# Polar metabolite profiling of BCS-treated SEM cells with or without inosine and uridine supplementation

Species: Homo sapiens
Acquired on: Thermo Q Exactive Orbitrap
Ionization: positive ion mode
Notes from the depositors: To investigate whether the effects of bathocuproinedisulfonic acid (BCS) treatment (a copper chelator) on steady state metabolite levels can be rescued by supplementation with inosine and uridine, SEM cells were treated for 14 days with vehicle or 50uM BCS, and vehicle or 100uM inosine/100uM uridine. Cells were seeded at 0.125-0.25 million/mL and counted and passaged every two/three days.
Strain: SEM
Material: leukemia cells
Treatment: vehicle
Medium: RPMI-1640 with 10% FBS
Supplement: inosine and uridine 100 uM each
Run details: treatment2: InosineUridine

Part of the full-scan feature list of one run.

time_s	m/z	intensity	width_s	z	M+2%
380	73.028	1.4e5	24	-	-
380	500.082	1.4e5	14	-	-
380	450.170	1.3e5	8	-	-
380	349.039	1.0e5	10	-	-
380	199.060	1.0e5	21	-	-
380	199.144	9.3e4	13	-	-
380	312.126	8.1e4	12	-	-
381	367.049	4.8e5	28	-	-
381	198.089	2.1e5	16	-	-
381	262.063	1.7e5	32	-	-
381	129.064	1.4e5	17	-	-
381	389.031	1.3e5	26	-	-
381	216.196	1.3e5	78	-	-
381	353.324	1.1e5	73	-	-
381	340.196	9.7e4	21	-	-
381	231.061	9.0e4	8	-	-
381	161.107	8.9e4	10	-	-
382	83.060	6.6e5	353	-	-
382	127.076	6.5e5	19	-	-
382	301.032	3.7e5	29	-	-
382	194.102	3.2e5	34	-	-
382	173.081	2.9e5	21	-	-
382	261.108	1.6e5	16	-	-
382	155.107	1.3e5	82	-	-
382	194.113	1.2e5	16	-	-
382	775.638	1.1e5	62	-	-
382	101.023	1.0e5	23	-	-
382	130.061	9.7e4	12	-	-
383	399.146	6.9e5	17	-	-
383	389.118	5.8e5	16	-	-
383	262.092	5.3e5	27	-	-
383	162.040	5.2e5	23	-	-
383	142.096	2.5e5	17	-	-
383	703.011	1.8e5	21	-	-
383	326.084	1.7e5	30	-	-
383	155.034	1.5e5	29	-	-
383	386.168	1.3e5	12	-	-
383	160.097	1.1e5	46	-	-
383	798.633	1.1e5	19	-	-
383	315.174	9.9e4	21	-	-
383	251.046	7.9e4	7	-	-
384	230.186	4.5e5	24	-	-
384	209.044	3.4e5	32	-	-
384	171.077	2.9e5	21	-	-
384	164.143	1.9e5	90	-	-
384	144.102	1.7e5	31	-	-
384	366.139	1.6e5	64	-	-
384	371.315	1.1e5	72	-	-
384	147.080	1.1e5	69	-	-
384	201.087	9.5e4	12	-	-
384	816.644	8.4e4	12	-	-
384	100.076	8.1e4	16	-	-
385	570.457	1.3e5	178	-	-
385	129.074	1.2e5	22	-	-
385	242.175	1.1e5	22	-	-
385	772.582	1.1e5	12	-	-
385	192.123	9.5e4	15	-	-
385	488.139	9.5e4	14	-	-
385	157.061	8.9e4	10	-	-
385	160.060	8.8e4	21	-	-
385	118.088	8.2e4	9	-	-
385	242.211	7.7e4	9	-	-
385	621.439	7.1e4	12	-	-
387	90.091	5.3e5	17	-	-
387	681.482	1.3e5	17	-	-
387	314.146	1.3e5	139	-	-
387	176.112	1.3e5	33	-	-
387	461.207	1.0e5	30	-	-
387	176.139	1.0e5	16	-	-
387	283.175	8.7e4	5	-	-
387	240.152	8.2e4	12	-	-
388	203.062	1.3e5	65	-	-
388	498.167	1.3e5	14	-	-
388	141.066	9.9e4	12	-	-
388	124.039	8.1e4	10	-	-
388	237.170	7.2e4	12	-	-
389	246.001	5.2e5	23	-	-
389	261.144	1.1e5	16	-	-
389	139.039	1.0e5	15	-	-
389	783.570	8.3e4	9	-	-
390	173.092	6.6e5	17	-	-
390	213.123	1.8e5	42	-	-
390	240.108	1.6e5	16	-	-
390	426.124	1.5e5	44	-	-
390	308.279	9.6e4	7	-	-
390	433.331	9.2e4	28	-	-
390	396.199	8.7e4	8	-	-
390	191.143	7.5e4	12	-	-
391	385.128	2.8e5	20	-	-
391	244.129	1.6e5	21	-	-
391	150.076	1.6e5	28	-	-
391	328.109	1.3e5	87	-	-
391	174.076	1.2e5	77	-	-
391	350.326	1.2e5	72	-	-
391	176.128	1.0e5	30	-	-
391	157.050	7.4e4	7	-	-
392	232.081	6.0e5	55	-	-
392	329.047	4.3e5	23	-	-
392	136.112	3.2e5	142	-	-
392	215.053	1.6e5	14	-	-
392	775.602	9.4e4	9	-	-
392	158.081	8.9e4	26	-	-
392	254.211	8.5e4	23	-	-
394	247.129	3.3e5	14	-	-
394	168.011	7.9e4	6	-	-
394	364.123	7.6e4	7	-	-
395	810.132	1.2e5	29	-	-
395	172.116	1.0e5	76	-	-
396	252.071	1.4e5	16	-	-
396	345.081	8.6e4	19	-	-
397	385.074	9.3e4	25	-	-
397	291.253	8.7e4	16	-	-
397	286.248	8.7e4	16	-	-
397	161.107	6.3e4	13	-	-
398	279.118	3.8e5	16	-	-
398	305.268	9.9e4	33	-	-
398	273.000	8.4e4	9	-	-
398	163.133	7.2e4	16	-	-
398	245.076	7.0e4	7	-	-
399	277.089	2.7e5	30	-	-
399	244.080	8.8e4	19	-	-
399	126.055	8.8e4	29	-	-
401	245.113	1.0e5	14	-	-
401	175.123	8.7e4	19	-	-
402	227.103	1.9e5	72	-	-
403	149.027	2.0e5	20	-	-
403	318.079	9.7e4	20	-	-
403	112.076	9.2e4	24	-	-
403	171.064	8.0e4	14	-	-
403	119.082	7.9e4	5	-	-
403	152.071	7.6e4	11	-	-
403	269.211	6.1e4	8	-	-
404	275.073	5.5e5	45	-	-
404	186.076	2.0e5	30	-	-
404	344.090	1.0e5	12	-	-
404	379.087	8.0e4	18	-	-
404	431.079	7.5e4	8	-	-
404	174.063	7.1e4	12	-	-
405	204.087	6.1e5	20	-	-
405	203.103	2.7e5	27	-	-
405	142.086	8.9e4	19	-	-
405	153.091	8.8e4	26	-	-
405	291.068	7.5e4	8	-	-
406	154.044	1.7e5	23	-	-
406	387.089	1.3e5	65	-	-
406	168.066	8.6e4	40	-	-
406	415.084	6.6e4	9	-	-
408	172.133	2.2e5	93	-	-
408	123.040	1.8e5	72	-	-
408	270.118	1.3e5	41	-	-
408	317.047	1.2e5	28	-	-
408	365.107	1.2e5	48	-	-
408	253.111	1.1e5	24	-	-
408	315.174	9.1e4	36	-	-
408	135.102	8.6e4	21	-	-
409	280.102	4.8e5	55	-	-
409	235.092	3.0e5	23	-	-
409	155.045	2.0e5	26	-	-
409	285.013	1.5e5	12	-	-
409	364.123	8.9e4	40	-	-
410	167.045	3.5e5	21	-	-
410	98.984	2.3e5	14	-	-
410	169.086	8.4e4	29	-	-
410	170.081	7.5e4	16	-	-
411	137.035	2.5e5	16	-	-
411	192.040	1.4e5	20	-	-
411	445.383	1.3e5	125	-	-
411	752.556	8.8e4	14	-	-
411	537.192	8.8e4	44	-	-
412	354.336	5.5e5	8	-	-
412	173.021	3.7e5	14	-	-
412	366.115	2.8e5	13	-	-
412	248.076	2.8e5	42	-	-
412	412.389	2.0e5	125	-	-
412	89.035	1.7e5	27	-	-
412	410.374	1.5e5	128	-	-
412	748.617	1.1e5	76	-	-
412	362.108	9.3e4	35	-	-
412	816.644	7.7e4	35	-	-
413	438.100	4.7e5	13	-	-
413	196.073	2.4e5	29	-	-
413	305.001	2.2e5	13	-	-
413	217.071	1.8e5	43	-	-
413	333.061	1.3e5	22	-	-
413	236.150	1.2e5	28	-	-
413	399.088	1.2e5	16	-	-
413	196.060	1.1e5	15	-	-
413	775.602	9.9e4	38	-	-
413	785.586	9.3e4	30	-	-
413	720.588	8.4e4	21	-	-
413	178.035	8.4e4	14	-	-
413	271.095	8.2e4	23	-	-
413	424.363	7.6e4	20	-	-
413	441.057	7.5e4	6	-	-
415	276.071	4.9e5	36	-	-
415	164.055	3.0e5	71	-	-
415	297.097	1.4e5	14	-	-
415	413.062	1.4e5	10	-	-
415	347.018	1.3e5	20	-	-
415	173.044	1.2e5	21	-	-
415	400.125	1.2e5	7	-	-
415	72.044	1.1e5	58	-	-
415	393.102	1.0e5	24	-	-
415	191.979	9.6e4	13	-	-
415	185.165	8.8e4	21	-	-
415	344.994	8.1e4	7	-	-
415	139.075	8.0e4	15	-	-
415	370.331	7.9e4	26	-	-
415	188.055	7.5e4	10	-	-
415	87.399	6.3e4	10	-	-
416	326.089	6.3e5	15	-	-
416	172.061	1.8e5	88	-	-
416	325.092	1.6e5	15	-	-
416	122.076	1.5e5	8	-	-
416	215.055	1.4e5	34	-	-
416	84.509	1.0e5	70	-	-
416	814.687	1.0e5	19	-	-
416	335.058	9.8e4	56	-	-
416	283.175	8.9e4	49	-	-
416	300.994	8.6e4	9	-	-
416	87.623	8.0e4	70	-	-
416	416.001	7.3e4	7	-	-
416	242.211	6.6e4	12	-	-
417	298.093	6.1e5	15	-	-
417	303.049	5.0e5	15	-	-
417	231.050	4.2e5	15	-	-
417	472.110	2.8e5	12	-	-
417	330.048	1.4e5	17	-	-
417	322.106	1.4e5	8	-	-
417	156.066	1.4e5	66	-	-
417	302.052	1.3e5	15	-	-
417	398.129	1.0e5	61	-	-
417	312.092	9.5e4	21	-	-
417	193.047	8.7e4	13	-	-
418	173.056	3.7e5	100	-	-
418	271.042	3.1e5	21	-	-
418	209.003	2.4e5	27	-	-
418	454.119	1.9e5	20	-	-
418	216.087	1.9e5	36	-	-
418	500.105	1.9e5	13	-	-
418	319.022	1.5e5	14	-	-
418	171.040	1.3e5	57	-	-
418	325.031	1.2e5	12	-	-
418	144.066	1.2e5	72	-	-
418	213.039	1.1e5	12	-	-
419	331.044	5.3e5	19	-	-
419	249.060	5.0e5	14	-	-
419	206.066	1.6e5	74	-	-
419	381.150	1.3e5	19	-	-
419	380.118	1.1e5	56	-	-
419	233.113	1.1e5	17	-	-
419	143.154	1.1e5	38	-	-
419	207.061	9.9e4	8	-	-
419	428.120	9.8e4	7	-	-
419	838.629	8.9e4	29	-	-
419	163.112	8.6e4	37	-	-
419	448.232	8.2e4	28	-	-
420	266.104	2.8e5	20	-	-
420	71.939	1.3e5	78	-	-
420	815.634	1.2e5	52	-	-
420	330.103	1.1e5	31	-	-
420	798.633	9.6e4	21	-	-
420	282.117	9.4e4	31	-	-
420	358.042	9.3e4	8	-	-
420	167.082	9.0e4	19	-	-
420	396.199	8.4e4	17	-	-
420	170.081	7.2e4	13	-	-
422	392.118	1.1e5	24	-	-
422	353.026	8.9e4	13	-	-
422	200.128	7.8e4	8	-	-
422	773.623	7.0e4	10	-	-
423	359.039	4.0e5	16	-	-
423	201.040	1.1e5	33	-	-
423	175.148	1.0e5	33	-	-
423	230.066	8.2e4	15	-	-
423	200.059	8.2e4	13	-	-
423	333.169	7.9e4	13	-	-
423	256.227	7.8e4	9	-	-
424	123.080	1.2e5	58	-	-
424	321.129	8.3e4	9	-	-
425	357.081	2.0e5	41	-	-
425	118.065	7.3e4	7	-	-
426	122.077	1.8e5	17	-	-
426	122.077	1.5e5	7	-	-
426	814.686	7.3e4	13	-	-
429	247.140	2.7e5	20	-	-
429	146.081	2.0e5	31	-	-
429	291.082	1.1e5	22	-	-
429	304.066	8.8e4	10	-	-
429	263.000	8.4e4	23	-	-
429	650.468	7.8e4	14	-	-
430	401.214	1.4e5	22	-	-
430	388.254	8.7e4	10	-	-
430	213.124	7.4e4	7	-	-
431	236.014	1.5e5	38	-	-
432	122.084	4.5e5	38	-	-
432	252.144	4.1e5	26	-	-
432	397.074	3.6e5	29	-	-
432	319.076	1.5e5	23	-	-
432	163.133	7.1e4	9	-	-
432	173.133	7.0e4	13	-	-
433	130.123	6.8e5	39	-	-
433	205.068	5.6e5	20	-	-
433	205.118	1.5e5	22	-	-
433	138.076	1.4e5	67	-	-
433	263.087	1.2e5	20	-	-
433	144.138	1.0e5	37	-	-
433	720.588	8.3e4	10	-	-
433	301.032	6.7e4	12	-	-
434	354.083	5.7e5	8	-	-
434	146.980	5.3e5	24	-	-
434	180.087	4.4e5	39	-	-
434	316.063	2.1e5	19	-	-
434	303.068	2.0e5	47	-	-
434	277.102	1.8e5	31	-	-
434	382.078	1.7e5	16	-	-
434	265.102	1.3e5	13	-	-
434	164.067	1.2e5	58	-	-
434	750.405	1.2e5	12	-	-
434	160.097	1.1e5	55	-	-
434	321.092	8.8e4	20	-	-
434	196.061	7.5e4	16	-	-
434	215.055	7.4e4	9	-	-
434	250.051	7.4e4	12	-	-
436	231.097	3.3e5	50	-	-
436	280.175	2.8e5	34	-	-
436	314.084	1.5e5	20	-	-
436	191.102	1.4e5	24	-	-
436	327.032	8.3e4	14	-	-
437	166.071	3.8e5	56	-	-
437	256.042	9.8e4	16	-	-
437	370.331	8.9e4	13	-	-
438	220.081	4.5e5	56	-	-
438	345.042	1.5e5	27	-	-
438	375.198	1.3e5	23	-	-
438	187.108	1.1e5	16	-	-
438	245.113	9.5e4	30	-	-
438	248.017	9.4e4	19	-	-
438	215.036	8.1e4	23	-	-
439	165.087	6.5e5	32	-	-
439	277.199	1.0e5	69	-	-
439	245.076	6.6e4	12	-	-
440	122.085	2.6e5	7	-	-
440	273.058	2.6e5	32	-	-
440	329.005	2.1e5	124	-	-
440	313.033	1.1e5	13	-	-
440	428.384	1.1e5	77	-	-
440	342.167	1.0e5	19	-	-
440	366.132	9.8e4	8	-	-
440	158.118	7.2e4	12	-	-
441	230.006	1.3e5	49	-	-
441	152.071	1.0e5	34	-	-
443	98.984	1.8e5	7	-	-
443	86.096	1.8e5	10	-	-
443	310.310	1.1e5	33	-	-
443	681.482	1.1e5	46	-	-
443	138.091	9.9e4	42	-	-
445	186.124	8.8e4	31	-	-
446	332.095	2.7e5	22	-	-
446	274.091	2.2e5	28	-	-
446	208.170	2.0e5	114	-	-
446	294.109	1.8e5	10	-	-
446	71.072	1.6e5	14	-	-
446	296.065	1.5e5	6	-	-
447	310.112	4.4e5	22	-	-
447	98.984	4.0e5	6	-	-
447	290.134	4.0e5	15	-	-
447	721.505	3.1e5	33	1	-
447	175.073	2.0e5	14	-	-
447	201.087	2.0e5	22	-	-
447	168.069	1.8e5	29	-	-
447	291.051	1.7e5	16	-	-
447	123.092	1.6e5	87	-	-
447	176.092	1.5e5	15	-	-
447	288.069	1.4e5	15	-	-
447	366.139	1.3e5	8	-	-
447	142.123	1.1e5	60	-	-
448	234.077	3.2e5	56	-	-
448	402.133	3.0e5	20	-	-
448	194.118	2.6e5	94	-	-
448	499.216	2.3e5	15	-	-
448	172.152	2.3e5	256	-	-
448	242.175	1.2e5	43	-	-
449	189.985	2.3e5	23	-	-
449	156.077	2.0e5	12	-	-
449	95.060	1.6e5	45	-	-
449	322.295	1.3e5	12	-	-
449	118.065	9.2e4	17	-	-
451	203.055	5.3e5	20	-	-
451	98.984	5.2e5	15	-	-
451	276.195	4.6e5	116	-	-
451	258.003	4.5e5	17	-	-
451	261.117	3.3e5	20	-	-
451	119.086	2.3e5	139	-	-
451	158.096	2.1e5	50	-	-
451	172.141	1.6e5	16	-	-
451	353.028	1.5e5	7	-	-
452	440.061	3.3e5	10	-	-
452	430.127	3.1e5	14	-	-
452	227.183	3.0e5	125	-	-
